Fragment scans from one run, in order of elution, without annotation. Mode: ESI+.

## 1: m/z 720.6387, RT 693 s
50-100%	283.258
15-50%	311.289
4-15%	106.966 124.085 307.270 325.271 337.109 411.360 420.243 565.423 679.453 717.515 717.569 718.975

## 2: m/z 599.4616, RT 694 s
50-100%	343.219
15-50%	319.223 337.103 344.225 365.137 597.459 597.499 599.468
4-15%	151.109 177.108 226.943 283.152 301.211 319.177

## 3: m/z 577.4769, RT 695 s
50-100%	227.198
15-50%	291.190 319.224 337.101 575.461 577.474
4-15%	228.204 235.127 255.224 283.260 320.222 321.238 365.136 366.137

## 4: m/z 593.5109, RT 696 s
50-100%	593.510
4-15%	337.101 591.488
0-4%	150.095 181.081 185.875 195.965 227.202 254.037 279.088 284.270 285.212 285.269 341.205

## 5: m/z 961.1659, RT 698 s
50-100%	958.192 958.685 959.190 961.163
15-50%	157.119 175.128 186.122 206.135 215.142 244.163 273.185 302.209 679.458 795.543

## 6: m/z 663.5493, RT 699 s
50-100%	663.556
15-50%	311.289
4-15%	135.113 157.117 165.089 167.106 175.134 227.196 309.275 312.294 337.107 621.414 661.430 661.496

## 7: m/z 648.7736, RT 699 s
50-100%	337.102
4-15%	338.106 648.773
0-4%	117.087 175.129 389.249 438.289 447.294 448.294 467.307 496.329 505.328 563.374 621.408

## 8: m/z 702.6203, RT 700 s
50-100%	309.275
15-50%	310.283 365.138
4-15%	226.950 259.124 362.927 395.378 419.240 645.366 699.501 699.551 700.546 700.588 702.614

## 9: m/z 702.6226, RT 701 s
50-100%	309.275
15-50%	310.277 365.132
4-15%	226.945 239.150 308.826 311.283 361.234 401.222 451.287 646.371 699.517 699.569 700.525

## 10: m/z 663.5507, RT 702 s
50-100%	663.549
4-15%	186.122 209.116 226.946 267.158 302.204 337.101 363.242 387.229 389.254 473.653 505.339 563.377 661.468

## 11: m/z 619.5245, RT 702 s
50-100%	619.520
15-50%	269.245 283.262 617.468
4-15%	176.028 209.108 225.104 227.198 271.242 295.270 307.188 333.197 357.271 365.200

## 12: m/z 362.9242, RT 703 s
50-100%	105.029 163.071
15-50%	90.971 164.077 243.092
4-15%	89.987 105.083 106.059 158.959 162.992 163.116 188.077 223.140 244.099

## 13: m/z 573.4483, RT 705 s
50-100%	227.198 291.192
15-50%	233.112 283.264 337.102 365.134 573.443
4-15%	228.214 261.148 269.241 287.168 338.133 443.362 571.561

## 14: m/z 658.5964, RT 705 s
50-100%	309.276
15-50%	310.279
4-15%	147.116 255.230 293.298 317.169 351.290 374.246 403.248 409.253 447.310 457.358 617.495 655.516

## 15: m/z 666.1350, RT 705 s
50-100%	663.554 664.557
15-50%	175.130 233.172 244.165 291.213 409.268 447.299 621.422 664.621
4-15%	117.086 309.278 311.292 389.253

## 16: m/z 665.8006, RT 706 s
50-100%	663.551
15-50%	115.071 117.086 175.128 365.140 380.739 389.246 447.285 505.328 563.389
4-15%	99.074 293.161 337.101 621.425

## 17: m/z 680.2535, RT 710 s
50-100%	365.133
15-50%	337.104 366.136
4-15%	338.105 367.140
0-4%	149.129 283.261 337.054 361.230 399.207 677.592 678.577

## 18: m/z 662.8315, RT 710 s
50-100%	175.131 233.171 447.290 505.332
15-50%	115.077 117.087 157.115 311.283 363.250 371.241 389.252 525.846 563.375 621.419

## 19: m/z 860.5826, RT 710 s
50-100%	792.591 793.602
4-15%	113.056 115.075 117.088 226.952 263.169 425.385 563.368 583.916 680.622 792.692 857.666 857.708

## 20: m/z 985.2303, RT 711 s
50-100%	175.131 233.172 244.164
15-50%	115.074 117.087 159.129 226.948 270.706 273.188 349.255 447.303 505.352 599.432 985.222

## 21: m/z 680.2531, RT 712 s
50-100%	337.102 365.133
15-50%	366.141
4-15%	338.105 367.141
0-4%	207.135 243.093 255.232 277.146 283.262 295.146 678.508

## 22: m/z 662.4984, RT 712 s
50-100%	117.087 175.129 233.173 505.333
15-50%	309.276 310.278 349.256 389.261 438.287 447.286 561.364 563.374 621.418 660.524

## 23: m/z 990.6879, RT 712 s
50-100%	987.709 990.692
15-50%	175.132 233.170 273.183 563.381 621.417 987.210 988.201 988.704
4-15%	99.078 197.114 302.201 679.462

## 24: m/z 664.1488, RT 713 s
50-100%	117.087 175.132 186.123 233.172 389.250 447.292 505.335 621.416
15-50%	157.118 244.163 291.217 438.285 445.275 563.375

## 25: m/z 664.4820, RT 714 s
50-100%	117.086 175.130 233.170 389.248 505.329 563.373 621.416
15-50%	115.070 157.118 186.122 273.182 380.240 409.265 447.292

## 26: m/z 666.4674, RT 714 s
50-100%	117.088 157.118 447.290 505.331 563.374 621.415 663.547 664.557
15-50%	175.131 186.118 233.173 291.214 389.251 409.267

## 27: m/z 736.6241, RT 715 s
50-100%	255.228
15-50%	256.234 283.257
4-15%	87.045 133.083 167.066 207.138 211.137 284.267 285.274 297.276 429.284 733.649 734.528

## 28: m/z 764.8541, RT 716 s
50-100%	117.087 233.173 244.162 447.291 467.305 496.330 505.332 621.418 764.856
15-50%	157.120 175.127 186.120 467.806 679.464

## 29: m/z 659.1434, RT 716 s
50-100%	309.277
15-50%	175.128 233.171 310.280 616.462 657.502
4-15%	157.104 157.121 204.150 249.139 311.283 331.211 445.275 505.335

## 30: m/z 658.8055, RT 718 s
50-100%	309.276
15-50%	117.085 175.132 233.170 310.283 447.292
4-15%	118.088 157.119 309.244 367.261 389.245 460.362 656.485 656.534

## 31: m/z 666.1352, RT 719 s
50-100%	117.087 175.130 186.121 233.173 389.250 438.283 447.292 505.333 563.374 621.416 663.551
15-50%	448.294 467.307 664.555

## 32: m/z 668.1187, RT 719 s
50-100%	389.251 447.293 505.335 563.375 668.122
15-50%	117.086 175.129 302.206 351.217 380.244 438.284 467.312 467.806 621.419

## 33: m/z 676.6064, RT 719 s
50-100%	365.134
15-50%	337.102
4-15%	283.259 338.107 366.136
0-4%	195.100 243.095 255.233 284.267 309.276 337.053 365.190 673.500

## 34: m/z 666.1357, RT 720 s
50-100%	117.087 175.130 186.121 215.141 233.171 389.251 447.294 505.334 563.373 621.417 663.555 664.556
15-50%	448.293 467.311

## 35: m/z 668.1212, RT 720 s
50-100%	186.119 233.173 389.250 447.290 563.378 668.118
15-50%	117.088 244.160 313.195 380.245 409.265 438.291 505.335 621.425

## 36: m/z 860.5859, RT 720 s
50-100%	792.595
15-50%	793.595 794.602
4-15%	115.072 217.120 226.950 248.831 337.100 525.343 579.389 795.534 857.661 857.705 858.691

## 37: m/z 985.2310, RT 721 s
50-100%	117.087 157.120 175.130 186.120 233.169 291.213 328.751 331.224 349.257 389.270 407.292 447.289 563.373 679.458

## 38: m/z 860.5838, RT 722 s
50-100%	792.595 793.598
15-50%	794.596
4-15%	177.129 233.177 337.099 379.237 501.400 583.396 679.447 793.505 814.570 858.619 858.712

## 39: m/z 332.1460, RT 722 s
50-100%	105.028 149.056
4-15%	91.045 150.059
0-4%	121.086 241.268 285.102

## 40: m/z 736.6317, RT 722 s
50-100%	255.228
15-50%	283.257
4-15%	84.114 155.103 158.964 226.946 256.231 337.108 392.246 545.881 674.520 733.563 734.584 736.630

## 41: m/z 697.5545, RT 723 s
50-100%	695.579 697.553
15-50%	309.276 311.289 694.635
4-15%	99.077 310.279 312.302 337.105 408.254 413.269 554.356 632.467 694.586

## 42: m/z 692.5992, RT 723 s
50-100%	255.228
15-50%	256.230 297.278 309.274 311.287 667.780
4-15%	103.073 283.263 289.135 417.325 668.116 668.459 689.509 690.580

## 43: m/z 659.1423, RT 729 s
50-100%	309.277
15-50%	175.132 233.178 267.157 291.214 310.281 367.274 657.516
4-15%	117.087 218.923 244.160 337.103 349.259 590.545

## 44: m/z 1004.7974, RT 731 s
50-100%	309.275
15-50%	1004.799
4-15%	201.101 213.109 277.175 294.934 307.261 310.279 362.923 365.137 449.373 663.496 864.643 1001.696

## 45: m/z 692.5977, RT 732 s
50-100%	255.228
15-50%	256.231 311.288
4-15%	163.107 226.948 306.183 325.206 337.104 338.107 405.276 622.541 668.127 689.521 692.589

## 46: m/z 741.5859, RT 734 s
50-100%	741.585
15-50%	255.228 739.609
4-15%	154.095 226.950 283.259 295.128 311.965 333.203 334.243 337.102 397.367 430.261 487.292

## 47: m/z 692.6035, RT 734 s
50-100%	255.228
15-50%	256.232 283.256 297.279 309.276 690.569
4-15%	183.211 226.948 311.297 312.295 633.480 668.774 690.445 692.600

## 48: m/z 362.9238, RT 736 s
50-100%	105.029
15-50%	163.072
4-15%	77.033 106.035 107.034 164.072 201.065 251.053 277.174

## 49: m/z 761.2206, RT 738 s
50-100%	117.087 175.129 233.174
15-50%	157.120 195.144 389.257 445.232 447.294 505.331 563.378 679.458 737.505 757.577 759.622

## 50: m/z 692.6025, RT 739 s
50-100%	255.229
15-50%	283.264 309.282 311.292 689.532
4-15%	216.919 256.236 264.175 284.264 284.809 297.277 525.859 690.530 692.607

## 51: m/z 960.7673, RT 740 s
50-100%	309.275
15-50%	310.279 311.282 960.776
4-15%	123.039 181.069 185.114 335.286 736.565 757.560 956.763 957.681 958.726 958.767

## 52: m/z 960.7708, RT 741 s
50-100%	309.275
15-50%	310.282
4-15%	108.091 125.090 157.100 272.189 353.304 365.135 366.136 367.226 443.359 558.826 956.824 957.708

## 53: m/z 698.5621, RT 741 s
50-100%	698.564
15-50%	133.102 181.048 309.279 631.464 695.524 695.572 696.595
4-15%	161.053 163.083 326.884 629.427 632.472 695.976

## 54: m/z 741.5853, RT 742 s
50-100%	741.579
15-50%	283.258 739.561
4-15%	115.071 121.063 177.116 216.916 226.946 257.243 275.087 337.101 397.382 459.288 739.627

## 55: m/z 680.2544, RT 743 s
50-100%	365.135
15-50%	337.104 366.139
4-15%	117.086 338.105
0-4%	175.131 215.148 367.137 372.242 389.249 447.294 505.329 563.372 621.416

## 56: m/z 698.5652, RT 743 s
50-100%	695.587 698.555
15-50%	135.110 159.096 193.025 193.159 253.069 307.267 311.286 337.101 383.212 413.239 695.531 696.521

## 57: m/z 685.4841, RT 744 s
50-100%	117.087 175.130 233.175 447.289 505.334
15-50%	115.071 186.121 215.145 291.214 389.251 438.286 563.372 621.415 679.470

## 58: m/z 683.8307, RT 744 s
50-100%	117.087 175.129 233.171 337.102 338.105 365.132 366.138
15-50%	157.118 186.121 291.215 389.251 447.289 621.418 679.466

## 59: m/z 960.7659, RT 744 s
50-100%	309.277
15-50%	960.769
4-15%	119.081 216.922 262.191 276.119 291.275 310.279 353.303 361.748 365.125 441.361 958.691 958.758

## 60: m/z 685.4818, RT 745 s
50-100%	117.087 175.130 233.173 389.249 438.287 447.292 563.371 621.418 666.634 679.456
15-50%	157.117 186.122 291.216 505.330

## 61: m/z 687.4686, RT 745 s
50-100%	186.120 438.286 447.289 505.330 621.413 687.462
15-50%	215.140 233.172 244.166 389.251 409.261 563.374 679.455 684.648

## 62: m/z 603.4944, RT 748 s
50-100%	255.230
15-50%	256.233 283.260 365.129 603.497
4-15%	134.997 185.081 195.121 226.956 269.255 319.222 366.136 585.146 601.469

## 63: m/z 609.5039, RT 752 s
50-100%	609.502
4-15%	162.113 189.136 226.949 233.029 255.231 270.974 290.868 299.159 329.218 336.213 337.091 606.502 607.522

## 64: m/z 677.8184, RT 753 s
50-100%	365.133 663.449
15-50%	337.102 366.138 551.325 607.390 664.458
4-15%	233.171 338.105 608.394
0-4%	175.131 226.949 495.266 505.332

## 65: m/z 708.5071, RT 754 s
50-100%	365.134 551.326
15-50%	366.139 495.267 552.332 607.392 608.390 663.450 664.458
4-15%	553.333 609.396 665.459 687.453
0-4%	496.275

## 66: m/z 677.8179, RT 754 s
50-100%	365.133 607.389 663.452
15-50%	337.103 551.328 664.454
4-15%	366.139 552.330 608.393
0-4%	117.088 175.129 233.172 338.104 495.258

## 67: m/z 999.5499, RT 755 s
50-100%	337.102
15-50%	338.107
4-15%	685.432 686.437
0-4%	339.106 687.442

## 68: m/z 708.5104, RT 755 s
50-100%	365.133 551.327 607.389
15-50%	366.136 495.264 552.333 608.388 663.454 664.455
4-15%	367.136 496.267 553.333 609.394 687.463

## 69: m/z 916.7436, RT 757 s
50-100%	309.276
15-50%	916.747
4-15%	143.100 227.949 297.259 310.280 353.298 632.440 690.490 777.583 844.615 848.649 913.654 914.684

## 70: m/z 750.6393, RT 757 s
50-100%	283.258
15-50%	175.134 269.253 284.268 311.293 685.429 750.650
4-15%	135.106 187.132 199.084 292.212 351.199 469.135 686.805

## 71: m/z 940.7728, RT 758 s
50-100%	283.260
15-50%	337.100 940.774
4-15%	81.064 83.068 133.087 151.109 154.031 226.949 284.262 327.282 430.913 645.441 682.485

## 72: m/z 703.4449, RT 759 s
50-100%	365.134
4-15%	90.971 166.118 226.947 233.170 283.256 307.266 311.294 495.257 561.359 649.113 677.433 685.442 701.548

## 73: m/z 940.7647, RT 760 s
50-100%	283.260 940.769
15-50%	284.263
4-15%	123.038 127.072 187.148 212.173 275.128 357.205 368.311 479.348 729.443 937.735 938.982

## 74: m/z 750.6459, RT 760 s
50-100%	283.260
15-50%	195.097 269.242 311.291 365.139 685.435
4-15%	176.786 279.150 429.311 466.374 590.406 679.472 748.603 750.645

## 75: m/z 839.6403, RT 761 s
50-100%	839.633
15-50%	99.078 175.130 215.140 311.299 365.131 583.378 835.701 836.706 837.626 837.720
4-15%	226.954 307.147 498.912

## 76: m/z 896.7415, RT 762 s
50-100%	283.263
15-50%	175.132 284.261 893.661 896.739
4-15%	117.084 117.101 127.071 291.215 613.413 761.624 892.690 894.627 894.686

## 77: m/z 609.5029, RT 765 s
50-100%	609.504
15-50%	337.101 607.520
4-15%	158.961 193.203 226.950 255.228 283.258
0-4%	141.087 227.196 327.192 338.104 432.463 521.583

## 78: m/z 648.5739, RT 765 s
50-100%	337.101
15-50%	338.103
4-15%	255.226
0-4%	256.230 283.263 295.189 297.275 311.294

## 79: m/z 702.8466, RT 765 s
50-100%	365.131
15-50%	115.072 175.130 283.260
4-15%	117.087 158.963 163.073 226.946 233.170 291.212 306.202 337.097 640.406 700.559

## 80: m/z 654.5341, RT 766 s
50-100%	337.102 338.104
4-15%	317.170 339.109 651.547 654.531
0-4%	137.093 165.091 183.104 189.155 213.106 236.170 651.513 652.549

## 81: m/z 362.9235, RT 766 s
50-100%	105.030
15-50%	158.960 163.073
4-15%	106.023 165.024 243.101 304.161 319.173

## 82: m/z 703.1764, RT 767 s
50-100%	365.135
15-50%	226.948 283.264
4-15%	115.072 157.119 233.174 286.857 445.274 498.890 505.348 609.916 699.553 701.527 701.570

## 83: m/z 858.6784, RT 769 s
50-100%	855.692 858.676
15-50%	95.078 175.128 309.223 316.225 365.125 467.310 467.820 525.346 601.434 621.425 855.631 856.691

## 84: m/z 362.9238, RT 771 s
50-100%	105.030
15-50%	106.032 163.071
4-15%	95.045 105.059 107.040 143.052 206.090 274.172

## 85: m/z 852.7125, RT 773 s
50-100%	283.261
15-50%	284.261 852.701
4-15%	95.084 117.092 133.079 179.172 209.100 226.951 231.152 397.369 597.480 849.679 850.697

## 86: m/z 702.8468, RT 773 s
50-100%	365.135
15-50%	115.072 157.119 175.128 185.118 226.948 233.170 283.262 291.214 362.929 430.916 505.333 679.458 680.463

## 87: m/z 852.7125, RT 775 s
50-100%	283.259
15-50%	852.724
4-15%	99.076 115.072 117.085 177.108 225.139 249.172 268.960 284.265 720.607 849.652 850.565 850.692

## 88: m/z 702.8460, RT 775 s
50-100%	117.088 365.134
15-50%	115.073 157.117 175.130 226.949 233.173 331.209 362.925 430.907 447.289 505.333 563.383 679.454

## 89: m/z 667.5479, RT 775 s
50-100%	667.549
15-50%	309.279 311.293 312.296
4-15%	89.054 166.123 175.131 270.250 283.258 337.106 365.135 366.140 609.416 664.632

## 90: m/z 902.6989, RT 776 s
50-100%	173.130 899.749 900.312 902.691
15-50%	164.155 175.141 190.174 226.944 569.394 583.391 899.654 899.898 900.184 900.737

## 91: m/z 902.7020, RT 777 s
50-100%	902.701
15-50%	251.204 283.257 327.214 618.483 838.649 899.628 899.732 899.938 900.744
4-15%	183.136 207.122 245.226 285.271

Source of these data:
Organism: Homo sapiens
Instrument: maXis
Study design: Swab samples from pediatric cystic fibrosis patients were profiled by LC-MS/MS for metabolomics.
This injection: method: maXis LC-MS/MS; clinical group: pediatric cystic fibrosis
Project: Pediatric CF samples
Tags: Cystic fibrosis, pediatric
MassIVE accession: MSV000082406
